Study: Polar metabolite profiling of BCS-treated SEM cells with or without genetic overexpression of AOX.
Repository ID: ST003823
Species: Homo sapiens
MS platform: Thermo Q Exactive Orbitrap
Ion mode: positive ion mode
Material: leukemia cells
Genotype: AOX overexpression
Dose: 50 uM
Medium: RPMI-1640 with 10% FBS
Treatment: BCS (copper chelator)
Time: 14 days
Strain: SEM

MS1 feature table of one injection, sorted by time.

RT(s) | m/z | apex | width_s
259 | 130.049 | 3.1e5 | 16
259 | 335.104 | 1.7e5 | 20
259 | 335.005 | 1.4e5 | 12
259 | 272.185 | 4.3e4 | 19
260 | 143.081 | 3.1e5 | 12
260 | 355.004 | 1.4e5 | 12
260 | 352.988 | 6.7e4 | 10
260 | 293.174 | 5.7e4 | 16
260 | 311.184 | 5.3e4 | 25
260 | 91.054 | 5.2e4 | 75
260 | 174.075 | 5.0e4 | 26
260 | 121.085 | 4.7e4 | 31
260 | 227.102 | 4.7e4 | 18
262 | 115.075 | 4.6e4 | 20
262 | 283.189 | 3.8e4 | 13
263 | 155.081 | 2.3e5 | 18
263 | 90.108 | 7.9e4 | 9
263 | 328.108 | 5.1e4 | 72
263 | 123.099 | 5.1e4 | 104
263 | 235.168 | 4.6e4 | 47
263 | 133.085 | 4.2e4 | 16
265 | 841.939 | 3.6e5 | 47
265 | 446.001 | 2.7e5 | 22
265 | 569.170 | 9.7e4 | 38
265 | 450.971 | 7.6e4 | 25
265 | 336.325 | 6.6e4 | 23
265 | 564.002 | 6.2e4 | 13
265 | 398.008 | 5.0e4 | 88
265 | 123.091 | 4.4e4 | 51
265 | 175.144 | 4.4e4 | 10
265 | 90.217 | 4.3e4 | 28
266 | 137.058 | 4.6e5 | 15
266 | 414.027 | 2.8e5 | 35
266 | 119.035 | 1.1e5 | 10
266 | 290.122 | 7.7e4 | 28
266 | 452.320 | 6.8e4 | 132
266 | 304.247 | 5.6e4 | 6
266 | 250.999 | 5.6e4 | 91
266 | 363.170 | 5.5e4 | 18
266 | 684.195 | 4.9e4 | 48
266 | 526.430 | 4.3e4 | 10
268 | 141.113 | 8.9e4 | 10
268 | 136.104 | 4.9e4 | 18
268 | 193.133 | 4.8e4 | 47
269 | 446.221 | 7.5e4 | 15
269 | 138.068 | 5.6e4 | 10
269 | 123.116 | 4.3e4 | 10
270 | 338.340 | 3.9e5 | 97
270 | 210.133 | 3.3e5 | 20
270 | 247.114 | 1.2e5 | 19
270 | 140.107 | 1.0e5 | 9
270 | 492.983 | 8.4e4 | 124
270 | 90.108 | 7.1e4 | 10
270 | 246.113 | 5.6e4 | 48
270 | 327.076 | 4.2e4 | 37
270 | 156.101 | 4.1e4 | 29
273 | 446.017 | 1.2e5 | 21
273 | 493.980 | 4.0e4 | 23
273 | 179.063 | 4.0e4 | 12
275 | 199.983 | 2.0e5 | 79
275 | 830.897 | 5.9e4 | 50
275 | 115.050 | 4.8e4 | 28
275 | 207.158 | 4.3e4 | 105
276 | 218.138 | 2.0e5 | 25
276 | 339.342 | 1.2e5 | 48
276 | 173.091 | 1.2e5 | 12
276 | 228.122 | 4.5e4 | 42
276 | 175.082 | 4.4e4 | 13
276 | 128.034 | 4.2e4 | 15
276 | 227.127 | 4.0e4 | 35
278 | 449.978 | 1.2e5 | 10
278 | 414.232 | 8.9e4 | 32
278 | 90.108 | 8.4e4 | 6
278 | 215.102 | 6.3e4 | 41
278 | 576.001 | 5.6e4 | 29
278 | 139.111 | 5.2e4 | 51
278 | 382.980 | 4.5e4 | 50
278 | 180.101 | 4.0e4 | 40
279 | 178.072 | 6.5e4 | 20
279 | 90.547 | 5.7e4 | 34
279 | 445.728 | 5.6e4 | 19
279 | 146.117 | 4.7e4 | 29
281 | 281.098 | 3.1e5 | 19
281 | 398.974 | 1.7e5 | 45
281 | 239.065 | 1.3e5 | 7
281 | 289.091 | 1.3e5 | 15
281 | 442.035 | 1.2e5 | 23
281 | 393.284 | 1.1e5 | 9
281 | 293.195 | 6.0e4 | 117
281 | 818.923 | 4.4e4 | 29
281 | 174.056 | 4.2e4 | 28
281 | 406.012 | 4.1e4 | 10
281 | 368.262 | 3.9e4 | 70
281 | 211.132 | 3.8e4 | 29
282 | 187.180 | 5.8e5 | 15
282 | 369.000 | 1.1e5 | 35
282 | 175.089 | 6.6e4 | 42
282 | 332.998 | 6.2e4 | 19
282 | 297.240 | 4.6e4 | 28
282 | 155.070 | 4.1e4 | 16
284 | 869.935 | 1.3e5 | 110
284 | 353.021 | 5.9e4 | 22
284 | 400.240 | 4.5e4 | 35
285 | 171.076 | 4.7e4 | 25
285 | 174.112 | 4.3e4 | 38
285 | 330.116 | 4.1e4 | 19
285 | 210.042 | 4.1e4 | 15
285 | 515.409 | 4.0e4 | 15
285 | 611.178 | 3.9e4 | 16
287 | 201.086 | 1.5e5 | 44
287 | 188.183 | 5.7e4 | 13
287 | 354.334 | 4.2e4 | 18
287 | 252.049 | 4.0e4 | 25
287 | 200.037 | 3.9e4 | 13
287 | 253.179 | 3.8e4 | 18
288 | 125.071 | 3.7e5 | 16
288 | 158.117 | 2.8e5 | 18
288 | 193.083 | 1.7e5 | 13
288 | 282.101 | 4.5e4 | 16
288 | 252.996 | 4.5e4 | 7
288 | 141.091 | 4.1e4 | 28
288 | 187.144 | 4.0e4 | 9
290 | 120.065 | 2.9e5 | 22
290 | 414.221 | 1.0e5 | 61
290 | 294.053 | 5.4e4 | 35
290 | 115.075 | 3.9e4 | 35
291 | 149.063 | 8.8e4 | 48
291 | 792.942 | 4.8e4 | 31
291 | 293.040 | 4.7e4 | 29
291 | 338.017 | 4.1e4 | 23
291 | 136.075 | 3.8e4 | 13
292 | 159.076 | 9.7e4 | 19
292 | 355.004 | 5.4e4 | 25
292 | 362.971 | 4.7e4 | 13
292 | 291.252 | 4.3e4 | 38
294 | 90.055 | 5.3e4 | 85
294 | 229.154 | 5.0e4 | 18
294 | 208.169 | 5.0e4 | 28
294 | 304.247 | 4.7e4 | 18
294 | 294.205 | 4.6e4 | 10
295 | 241.154 | 1.9e5 | 25
295 | 196.125 | 4.3e4 | 9
297 | 89.996 | 3.5e5 | 38
297 | 83.060 | 2.1e5 | 16
297 | 544.032 | 1.7e5 | 54
297 | 280.161 | 5.6e4 | 85
297 | 188.128 | 4.1e4 | 31
297 | 395.991 | 3.9e4 | 13
298 | 245.094 | 1.0e5 | 40
298 | 215.138 | 7.1e4 | 18
298 | 175.116 | 6.7e4 | 9
298 | 684.194 | 5.5e4 | 32
298 | 90.218 | 3.9e4 | 25
300 | 239.065 | 1.9e5 | 6
300 | 166.097 | 1.3e5 | 7
300 | 315.121 | 1.1e5 | 10
300 | 256.175 | 9.9e4 | 22
300 | 414.065 | 7.5e4 | 29
300 | 180.065 | 7.1e4 | 25
300 | 403.002 | 7.0e4 | 57
300 | 111.091 | 6.4e4 | 16
300 | 810.592 | 5.1e4 | 10
300 | 245.193 | 4.1e4 | 20
300 | 267.195 | 4.1e4 | 32
300 | 252.086 | 3.9e4 | 13
300 | 253.154 | 3.8e4 | 18
301 | 231.097 | 2.9e5 | 37
301 | 90.108 | 1.1e5 | 18
301 | 131.049 | 1.0e5 | 10
301 | 247.087 | 4.9e4 | 34
301 | 382.014 | 4.3e4 | 19
303 | 414.048 | 1.5e5 | 38
303 | 103.054 | 1.0e5 | 12
303 | 562.054 | 9.4e4 | 23
303 | 166.078 | 8.8e4 | 10
303 | 810.048 | 6.4e4 | 25
303 | 354.012 | 5.3e4 | 50
303 | 90.217 | 4.7e4 | 39
303 | 277.200 | 4.5e4 | 42
303 | 604.054 | 4.4e4 | 12
303 | 168.065 | 4.4e4 | 44
304 | 158.089 | 2.0e5 | 20
304 | 572.081 | 1.9e5 | 22
304 | 124.085 | 1.5e5 | 18
304 | 174.106 | 9.0e4 | 16
304 | 84.044 | 5.2e4 | 28
304 | 363.169 | 4.8e4 | 23
304 | 123.013 | 3.9e4 | 35
304 | 151.060 | 3.8e4 | 18
306 | 118.065 | 1.6e5 | 19
306 | 83.058 | 8.7e4 | 19
306 | 114.072 | 7.3e4 | 20
306 | 124.063 | 6.2e4 | 19
306 | 190.086 | 5.1e4 | 23
307 | 207.112 | 6.2e4 | 12
307 | 537.165 | 6.1e4 | 19
307 | 761.579 | 5.7e4 | 16
307 | 452.321 | 5.4e4 | 28
307 | 155.056 | 4.4e4 | 23
307 | 167.033 | 3.8e4 | 10
